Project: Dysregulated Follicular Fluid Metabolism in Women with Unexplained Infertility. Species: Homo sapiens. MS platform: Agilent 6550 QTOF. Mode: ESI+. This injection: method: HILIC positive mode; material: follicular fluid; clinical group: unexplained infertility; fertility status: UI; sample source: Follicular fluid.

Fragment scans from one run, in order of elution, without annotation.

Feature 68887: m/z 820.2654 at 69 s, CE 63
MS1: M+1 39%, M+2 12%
439.1968 = 4 / 438.1918 = 20 / 437.1895 = 100 / 366.0692 = 2 / 303.1194 = 4 / 222.0182 = 4 / 200.0347 = 9 / 192.0618 = 3 /
189.1194 = 2 / 184.0716 = 26 / 138.0533 = 12 / 126.0040 = 2 / 124.9990 = 8 / 121.0987 = 3 / 107.0871 = 2 / 102.0880 = 3

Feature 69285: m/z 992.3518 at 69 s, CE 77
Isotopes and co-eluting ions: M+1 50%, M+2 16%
448.1902 = 7 / 398.2160 = 3 / 397.2094 = 15 / 365.1844 = 7 / 336.1563 = 6 / 251.1132 = 4 / 236.1240 = 16 / 214.1052 = 3 /
212.1026 = 3 / 200.1062 = 4 / 196.0663 = 20 / 195.0630 = 100 / 192.1005 = 8 / 175.0929 = 7 / 174.0896 = 63 / 167.0681 = 4 /
159.0634 = 4 / 138.0531 = 7

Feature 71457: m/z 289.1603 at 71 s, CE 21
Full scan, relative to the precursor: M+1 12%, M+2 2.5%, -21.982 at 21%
289.1599 = 53 / 238.1070 = 3 / 201.0515 = 3 / 184.1100 = 3 / 170.0966 = 4 / 161.1347 = 9 / 160.1316 = 100 / 142.1212 = 13 /
135.0776 = 2 / 133.0639 = 3 / 122.0802 = 3 / 114.1003 = 2 / 113.1053 = 3 / 107.0845 = 2 / 106.0847 = 8 / 102.0895 = 6 /
100.0744 = 3

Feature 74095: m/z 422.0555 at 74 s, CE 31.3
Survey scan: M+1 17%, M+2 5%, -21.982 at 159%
135.0787 = 8 / 120.0881 = 9 / 119.0846 = 100 / 107.0841 = 5

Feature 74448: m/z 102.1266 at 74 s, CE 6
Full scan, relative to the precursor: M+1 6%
102.1265 = 100 / 100.0745 = 25

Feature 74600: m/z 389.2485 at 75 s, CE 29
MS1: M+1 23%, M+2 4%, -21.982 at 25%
389.2473 = 16 / 336.1126 = 2 / 304.0866 = 2 / 294.3126 = 4 / 201.0390 = 2 / 200.0351 = 22 / 185.0510 = 5 / 168.0639 = 10 /
153.0774 = 5 / 152.0685 = 16 / 139.0566 = 8 / 138.0534 = 100 / 122.0582 = 13 / 107.0716 = 12 / 105.0684 = 5 / 102.0892 = 3

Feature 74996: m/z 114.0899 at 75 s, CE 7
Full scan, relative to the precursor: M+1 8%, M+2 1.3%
114.0897 = 100 / 112.1134 = 1 / 112.0881 = 3 / 112.0746 = 6 / 112.0454 = 6 / 111.0822 = 4 / 111.0429 = 34 / 110.0477 = 2 /
108.0811 = 1 / 108.0587 = 1 / 106.0642 = 1 / 104.0603 = 4 / 103.0533 = 3 / 102.0870 = 1

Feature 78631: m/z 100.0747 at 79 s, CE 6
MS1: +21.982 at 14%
100.1104 = 8 / 100.0747 = 100

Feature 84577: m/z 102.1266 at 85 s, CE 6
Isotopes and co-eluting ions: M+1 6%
102.1268 = 100 / 100.1093 = 2 / 100.0742 = 13

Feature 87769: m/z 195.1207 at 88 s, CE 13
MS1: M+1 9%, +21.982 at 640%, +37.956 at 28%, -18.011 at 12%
146.1158 = 6 / 123.1152 = 7 / 103.0931 = 6 / 102.0906 = 100

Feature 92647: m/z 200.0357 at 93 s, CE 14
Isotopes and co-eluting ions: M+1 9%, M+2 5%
146.1161 = 6 / 123.1153 = 6 / 103.0933 = 5 / 102.0906 = 100

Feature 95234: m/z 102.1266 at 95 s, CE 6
102.1265 = 100 / 100.1092 = 1 / 100.0734 = 3

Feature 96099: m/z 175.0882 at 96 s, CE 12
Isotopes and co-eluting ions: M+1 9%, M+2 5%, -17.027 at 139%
175.0862 = 6 / 173.0768 = 17 / 172.1670 = 6 / 172.1509 = 4 / 171.1473 = 49 / 170.0610 = 5 / 160.0575 = 4 / 159.0640 = 11 /
158.0617 = 100 / 129.1006 = 8 / 128.0515 = 4 / 126.0889 = 5 / 124.0745 = 4 / 118.0402 = 5 / 114.0896 = 7 / 113.0780 = 5 /
112.0744 = 90 / 108.0407 = 6

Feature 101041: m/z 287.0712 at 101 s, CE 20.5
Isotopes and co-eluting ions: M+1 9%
287.0698 = 4 / 284.3282 = 3 / 280.1322 = 3 / 279.1342 = 8 / 242.2459 = 7 / 235.0571 = 3 / 161.1346 = 13 / 160.1313 = 100 /
143.1225 = 2 / 142.1210 = 15 / 127.0850 = 2 / 107.0850 = 3 / 106.0847 = 3 / 102.0891 = 11 / 100.0736 = 4

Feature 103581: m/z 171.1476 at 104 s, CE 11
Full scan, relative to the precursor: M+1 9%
171.1478 = 67 / 169.1410 = 3 / 168.1364 = 4 / 168.0623 = 2 / 167.1127 = 2 / 160.0568 = 5 / 159.0657 = 4 / 158.0617 = 100 /
139.0946 = 4 / 129.0991 = 5 / 121.0992 = 2 / 118.0402 = 5 / 114.0890 = 5 / 113.0781 = 5 / 112.0747 = 90 / 111.0778 = 2 /
111.0415 = 3 / 109.0737 = 2

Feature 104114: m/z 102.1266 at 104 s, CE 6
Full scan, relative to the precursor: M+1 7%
102.1266 = 100 / 100.1110 = 1 / 100.0738 = 1 / 100.0214 = 1

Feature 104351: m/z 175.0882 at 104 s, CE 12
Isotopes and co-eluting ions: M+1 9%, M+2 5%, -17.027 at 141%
175.0877 = 13 / 173.0763 = 4 / 172.1662 = 9 / 172.1489 = 9 / 171.1472 = 54 / 170.1250 = 3 / 170.0603 = 3 / 160.0603 = 3 /
159.0649 = 7 / 158.0614 = 100 / 142.0942 = 3 / 129.1003 = 13 / 124.0729 = 4 / 119.0488 = 3 / 118.0383 = 4 / 116.0135 = 3 /
113.0767 = 7 / 112.0744 = 93

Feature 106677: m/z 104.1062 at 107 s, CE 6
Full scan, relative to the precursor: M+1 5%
104.1059 = 100 / 102.1265 = 65 / 102.0900 = 21

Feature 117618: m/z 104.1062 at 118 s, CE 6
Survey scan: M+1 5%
104.1060 = 100 / 102.1265 = 3

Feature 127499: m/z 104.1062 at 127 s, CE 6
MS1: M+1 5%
104.1061 = 100 / 102.1274 = 1

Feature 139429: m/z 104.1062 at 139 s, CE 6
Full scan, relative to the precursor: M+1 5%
104.1064 = 100 / 102.1263 = 1

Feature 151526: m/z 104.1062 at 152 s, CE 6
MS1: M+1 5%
104.1063 = 100 / 102.1268 = 1

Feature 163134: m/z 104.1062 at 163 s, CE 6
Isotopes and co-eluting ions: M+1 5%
104.1061 = 100 / 102.1267 = 3

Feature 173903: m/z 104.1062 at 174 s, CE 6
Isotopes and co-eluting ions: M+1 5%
104.1061 = 100 / 102.1260 = 5

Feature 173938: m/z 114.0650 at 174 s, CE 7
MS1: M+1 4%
114.0653 = 100 / 112.1111 = 1 / 111.0409 = 1

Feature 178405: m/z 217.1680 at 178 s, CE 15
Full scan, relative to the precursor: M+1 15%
217.1681 = 6 / 115.0677 = 4 / 114.0647 = 100

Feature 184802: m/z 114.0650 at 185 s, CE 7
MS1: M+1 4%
114.1236 = 3 / 114.1044 = 4 / 114.0648 = 100

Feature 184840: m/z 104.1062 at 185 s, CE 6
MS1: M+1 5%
104.1063 = 100 / 102.1269 = 10

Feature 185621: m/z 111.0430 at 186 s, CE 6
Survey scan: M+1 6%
111.0428 = 100 / 109.0814 = 4 / 108.0796 = 8

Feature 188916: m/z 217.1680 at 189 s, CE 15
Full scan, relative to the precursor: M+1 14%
217.1680 = 3 / 115.0683 = 4 / 114.0648 = 100

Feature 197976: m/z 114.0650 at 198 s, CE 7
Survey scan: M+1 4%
114.0650 = 100 / 111.0430 = 2

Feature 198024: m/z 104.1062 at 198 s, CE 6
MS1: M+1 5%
104.1059 = 100 / 102.1264 = 12

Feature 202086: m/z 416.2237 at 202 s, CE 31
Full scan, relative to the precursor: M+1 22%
413.0533 = 13 / 357.1420 = 11 / 241.1419 = 7 / 235.0582 = 10 / 217.1224 = 9 / 216.1210 = 100 / 202.1043 = 54 / 159.0635 = 79 /
145.0472 = 28 / 136.0460 = 27 / 123.1148 = 61 / 120.0878 = 7 / 119.0835 = 98 / 115.0364 = 25 / 114.0634 = 24 / 110.0956 = 7 /
102.0905 = 27 / 100.0745 = 8

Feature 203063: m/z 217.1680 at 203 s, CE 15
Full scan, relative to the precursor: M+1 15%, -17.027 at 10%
217.1673 = 5 / 115.0679 = 4 / 114.0647 = 100

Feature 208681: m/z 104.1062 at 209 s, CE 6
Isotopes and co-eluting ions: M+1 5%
104.1060 = 100 / 102.1266 = 23 / 101.0656 = 1

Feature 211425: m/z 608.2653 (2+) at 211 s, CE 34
615.5738 = 9 / 499.2340 = 10 / 448.1921 = 17 / 397.2084 = 35 / 371.1570 = 11 / 310.3072 = 18 / 256.8188 = 10 / 236.1260 = 9 /
224.1260 = 9 / 221.0196 = 9 / 198.8596 = 12 / 196.0661 = 12 / 195.0628 = 100 / 177.1089 = 11 / 174.0894 = 51 / 136.0463 = 21 /
133.0839 = 31 / 114.0652 = 33

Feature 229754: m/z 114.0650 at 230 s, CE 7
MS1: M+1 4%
114.0645 = 100 / 112.1108 = 1 / 112.0482 = 1 / 111.0882 = 1 / 111.0412 = 2 / 104.0309 = 1 / 100.0738 = 1

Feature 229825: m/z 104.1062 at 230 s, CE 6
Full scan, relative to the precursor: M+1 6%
104.1059 = 100 / 102.1265 = 33

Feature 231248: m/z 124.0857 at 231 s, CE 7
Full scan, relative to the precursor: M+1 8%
124.0855 = 100 / 122.0947 = 17 / 122.0690 = 2 / 122.0580 = 2 / 121.0735 = 3 / 119.0334 = 3 / 113.0802 = 2 / 112.0768 = 17 /
110.0589 = 3 / 107.0584 = 2 / 106.0625 = 2 / 105.0655 = 3 / 103.9535 = 2 / 101.1071 = 3 / 101.0777 = 3 / 100.0743 = 90

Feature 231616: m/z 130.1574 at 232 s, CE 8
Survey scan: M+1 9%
130.1573 = 76 / 128.1179 = 5 / 128.0691 = 83 / 127.1240 = 7 / 127.0832 = 7 / 127.0718 = 14 / 126.1265 = 19 / 126.1003 = 13 /
126.0631 = 7 / 119.0338 = 21 / 116.0496 = 5 / 112.1114 = 4 / 112.0819 = 17 / 110.0346 = 9 / 107.0582 = 4 / 103.0537 = 3 /
101.0760 = 4 / 100.0746 = 100

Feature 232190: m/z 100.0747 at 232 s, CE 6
100.3324 = 1 / 100.1102 = 41 / 100.0749 = 100 / 100.0319 = 1

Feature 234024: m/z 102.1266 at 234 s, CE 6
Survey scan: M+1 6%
102.1265 = 100 / 100.0747 = 2 / 100.0192 = 1

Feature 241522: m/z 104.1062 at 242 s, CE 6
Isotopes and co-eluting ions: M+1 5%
104.1059 = 100 / 102.1264 = 49

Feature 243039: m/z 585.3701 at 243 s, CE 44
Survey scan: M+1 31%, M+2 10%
310.3081 = 9 / 284.1831 = 7 / 283.2626 = 4 / 282.2767 = 9 / 221.0191 = 10 / 203.1090 = 4 / 202.1050 = 34 / 184.1673 = 8 /
184.0704 = 5 / 166.1555 = 5 / 133.0846 = 5 / 128.1059 = 6 / 124.1187 = 4 / 123.1148 = 29 / 114.8903 = 6 / 112.8951 = 4 /
103.0932 = 8 / 102.0901 = 100

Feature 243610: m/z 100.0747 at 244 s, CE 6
100.1109 = 59 / 100.0744 = 100 / 100.0389 = 3 / 100.0191 = 7

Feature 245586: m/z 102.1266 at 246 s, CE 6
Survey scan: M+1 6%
102.1265 = 100 / 100.1112 = 1 / 100.0803 = 1

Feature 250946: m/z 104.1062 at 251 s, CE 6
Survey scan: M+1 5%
104.1060 = 100 / 102.1266 = 42

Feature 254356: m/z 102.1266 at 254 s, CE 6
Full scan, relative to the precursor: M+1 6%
102.1265 = 100 / 100.1104 = 1 / 100.0752 = 2

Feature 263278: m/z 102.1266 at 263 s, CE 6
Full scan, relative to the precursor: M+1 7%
102.1266 = 100 / 100.1122 = 3 / 100.1012 = 1 / 100.0835 = 1 / 100.0197 = 1

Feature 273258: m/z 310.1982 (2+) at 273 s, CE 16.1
322.1774 = 11 / 320.1607 = 52 / 317.2488 = 22 / 316.2450 = 100 / 315.2332 = 15 / 314.2299 = 94 / 312.2133 = 12 / 310.1983 = 22 /
308.1641 = 14 / 307.1645 = 11 / 305.1120 = 10 / 304.2950 = 13 / 257.1718 = 19 / 255.1568 = 26 / 223.9747 = 11 / 155.1409 = 15 /
144.1001 = 17 / 135.1138 = 11

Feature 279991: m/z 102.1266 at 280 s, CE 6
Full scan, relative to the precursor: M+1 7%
102.1265 = 100 / 100.1103 = 2 / 100.0745 = 2

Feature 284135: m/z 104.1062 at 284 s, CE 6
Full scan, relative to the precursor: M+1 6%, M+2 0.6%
104.1060 = 100 / 102.1262 = 28

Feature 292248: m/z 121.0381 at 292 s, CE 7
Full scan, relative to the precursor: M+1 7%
121.0379 = 8 / 119.0671 = 7 / 118.0637 = 100 / 117.0558 = 3

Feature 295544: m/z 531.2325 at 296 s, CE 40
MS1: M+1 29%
185.0751 = 3 / 184.0719 = 68 / 166.0611 = 4 / 124.9987 = 12 / 105.1090 = 5 / 104.1062 = 100

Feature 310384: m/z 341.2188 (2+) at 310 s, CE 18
351.2015 = 18 / 351.1727 = 16 / 350.1708 = 75 / 346.1757 = 14 / 341.2182 = 66 / 336.1556 = 30 / 334.1765 = 32 / 332.1596 = 20 /
322.3430 = 12 / 281.1492 = 16 / 265.1205 = 15 / 238.1087 = 42 / 202.0877 = 16 / 192.9641 = 12 / 130.1326 = 100 / 115.0845 = 22 /
113.1059 = 34 / 104.1170 = 23

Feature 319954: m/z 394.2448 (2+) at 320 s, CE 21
407.2408 = 14 / 406.2408 = 34 / 405.2115 = 21 / 399.3162 = 16 / 397.2985 = 11 / 394.2441 = 96 / 391.1965 = 27 / 385.2990 = 11 /
281.1495 = 20 / 266.1003 = 16 / 238.1072 = 24 / 171.1563 = 11 / 143.0793 = 11 / 141.1014 = 24 / 130.1326 = 100 / 127.0841 = 11 /
115.0849 = 16 / 113.1058 = 67

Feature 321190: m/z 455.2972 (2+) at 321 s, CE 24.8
465.2810 = 87 / 463.2998 = 28 / 455.2956 = 42 / 451.2989 = 30 / 450.2123 = 54 / 449.2844 = 67 / 448.2524 = 47 / 437.2860 = 30 /
281.1504 = 51 / 266.1037 = 22 / 254.1631 = 26 / 238.1078 = 40 / 201.1687 = 29 / 156.1476 = 22 / 130.1324 = 100 / 122.9232 = 49 /
115.0851 = 50 / 113.1057 = 62

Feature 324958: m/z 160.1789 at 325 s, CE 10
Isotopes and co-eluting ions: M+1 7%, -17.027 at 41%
160.1785 = 3 / 158.1157 = 100 / 158.0609 = 2 / 157.1413 = 3 / 156.0396 = 3 / 126.1259 = 4

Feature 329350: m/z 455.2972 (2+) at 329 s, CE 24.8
465.2809 = 99 / 455.2954 = 29 / 451.2994 = 24 / 450.2845 = 27 / 450.2119 = 34 / 449.2827 = 84 / 448.2533 = 56 / 437.2859 = 37 /
435.2686 = 23 / 324.1905 = 27 / 281.1501 = 53 / 266.1031 = 33 / 254.1621 = 32 / 238.1077 = 52 / 143.0793 = 25 / 130.1324 = 100 /
115.0848 = 78 / 113.1061 = 69

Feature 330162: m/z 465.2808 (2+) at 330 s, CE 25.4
477.2779 = 60 / 468.3303 = 14 / 465.2809 = 61 / 455.2952 = 24 / 451.3011 = 14 / 437.2867 = 24 / 324.1910 = 21 / 281.1493 = 37 /
266.1032 = 32 / 254.1628 = 18 / 238.1078 = 44 / 201.1690 = 27 / 173.1738 = 15 / 156.1476 = 25 / 143.0797 = 21 / 130.1329 = 100 /
115.0852 = 62 / 113.1058 = 61

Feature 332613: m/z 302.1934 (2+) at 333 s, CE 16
311.2140 = 7 / 308.1619 = 8 / 307.1648 = 4 / 304.2079 = 11 / 302.1930 = 49 / 300.3352 = 4 / 286.2671 = 6 / 238.1087 = 4 /
202.1044 = 5 / 145.0464 = 4 / 130.1323 = 9 / 128.1065 = 6 / 127.0836 = 4 / 123.1150 = 26 / 115.0851 = 9 / 113.1058 = 8 /
103.0930 = 5 / 102.0903 = 100

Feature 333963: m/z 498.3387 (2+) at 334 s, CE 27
508.3247 = 37 / 506.2751 = 30 / 505.2729 = 98 / 498.3378 = 30 / 493.2509 = 23 / 491.2947 = 43 / 489.2802 = 48 / 480.3255 = 34 /
465.2799 = 27 / 281.1491 = 36 / 266.1028 = 49 / 238.1088 = 51 / 201.1691 = 26 / 184.0720 = 37 / 143.0800 = 32 / 130.1327 = 100 /
115.0851 = 64 / 113.1058 = 83

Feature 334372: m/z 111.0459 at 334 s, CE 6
111.0427 = 100 / 109.0738 = 2 / 108.0805 = 10 / 107.0583 = 1 / 102.0905 = 1 / 102.0528 = 2

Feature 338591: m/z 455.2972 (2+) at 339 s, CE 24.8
465.2798 = 45 / 455.2975 = 20 / 450.2855 = 20 / 449.2840 = 100 / 448.2532 = 27 / 437.2856 = 31 / 281.1500 = 44 / 266.1026 = 23 /
238.1080 = 51 / 201.1688 = 20 / 184.1433 = 19 / 158.1268 = 29 / 143.0802 = 29 / 141.1005 = 21 / 130.1326 = 77 / 129.0996 = 18 /
115.0851 = 47 / 113.1061 = 63

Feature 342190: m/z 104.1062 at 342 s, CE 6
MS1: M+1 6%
104.1059 = 100 / 102.1261 = 40 / 102.0900 = 6 / 102.0537 = 8

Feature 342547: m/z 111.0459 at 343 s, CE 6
111.0436 = 100 / 109.0745 = 4 / 103.0616 = 6 / 102.0531 = 12 / 100.0745 = 7

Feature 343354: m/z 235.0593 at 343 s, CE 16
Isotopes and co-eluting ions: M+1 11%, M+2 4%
235.0591 = 3 / 230.1561 = 14 / 229.1526 = 100 / 170.0787 = 3 / 143.0874 = 4 / 142.1577 = 3 / 142.0843 = 40 / 130.1327 = 4 /
124.0765 = 5 / 118.0851 = 14 / 114.1014 = 2 / 114.0540 = 5 / 113.1059 = 4

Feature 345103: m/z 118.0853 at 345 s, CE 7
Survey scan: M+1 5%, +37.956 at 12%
118.1442 = 5 / 118.1262 = 5 / 118.0855 = 100

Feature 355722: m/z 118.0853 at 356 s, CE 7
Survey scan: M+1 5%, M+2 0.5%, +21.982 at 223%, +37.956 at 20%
118.0851 = 100 / 113.0812 = 2

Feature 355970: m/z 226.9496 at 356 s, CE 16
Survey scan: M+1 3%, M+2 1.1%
225.1299 = 3 / 211.1333 = 5 / 186.1635 = 32 / 175.0300 = 17 / 164.9271 = 46 / 158.9661 = 33 / 158.0615 = 9 / 154.1339 = 19 /
142.0838 = 100 / 140.0693 = 39 / 138.1028 = 25 / 130.1319 = 16 / 128.1111 = 41 / 125.1081 = 9 / 124.0740 = 18 / 113.1053 = 54 /
106.0768 = 44

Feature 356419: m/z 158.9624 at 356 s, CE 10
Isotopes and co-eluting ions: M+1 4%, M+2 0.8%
157.0435 = 16 / 156.0392 = 100 / 140.0638 = 3 / 131.0472 = 4 / 127.1065 = 2 / 114.0515 = 3 / 113.0534 = 4 / 112.0507 = 70 /
100.1121 = 5

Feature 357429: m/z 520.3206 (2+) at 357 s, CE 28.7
527.8181 = 16 / 527.7707 = 13 / 523.3797 = 12 / 522.3290 = 16 / 520.3199 = 100 / 511.3762 = 15 / 508.3242 = 14 / 507.3221 = 14 /
506.2704 = 21 / 505.2708 = 28 / 266.1016 = 12 / 254.8975 = 34 / 238.1055 = 14 / 140.0683 = 66 / 130.1320 = 24 / 129.1015 = 12 /
115.0861 = 15 / 113.1061 = 16

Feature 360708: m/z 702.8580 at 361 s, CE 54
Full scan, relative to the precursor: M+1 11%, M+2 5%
691.4488 = 2 / 691.3899 = 3 / 687.4176 = 3 / 608.3174 = 3 / 512.1891 = 2 / 366.2555 = 2 / 365.2433 = 2 / 268.1753 = 2 /
244.2067 = 2 / 226.9484 = 26 / 159.9644 = 2 / 158.9621 = 100 / 148.0891 = 3 / 143.0804 = 3 / 140.0653 = 7 / 123.0598 = 3 /
115.0841 = 3 / 113.1058 = 6

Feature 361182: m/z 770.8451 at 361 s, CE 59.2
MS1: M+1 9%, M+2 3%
749.4958 = 2 / 668.2302 = 3 / 464.3552 = 2 / 338.2278 = 2 / 307.1636 = 2 / 293.0812 = 3 / 239.1448 = 3 / 238.1062 = 2 /
226.9491 = 53 / 221.0202 = 4 / 184.9184 = 2 / 164.9198 = 2 / 158.9622 = 100 / 155.0799 = 2 / 140.0654 = 8 / 128.1151 = 3 /
110.0565 = 2
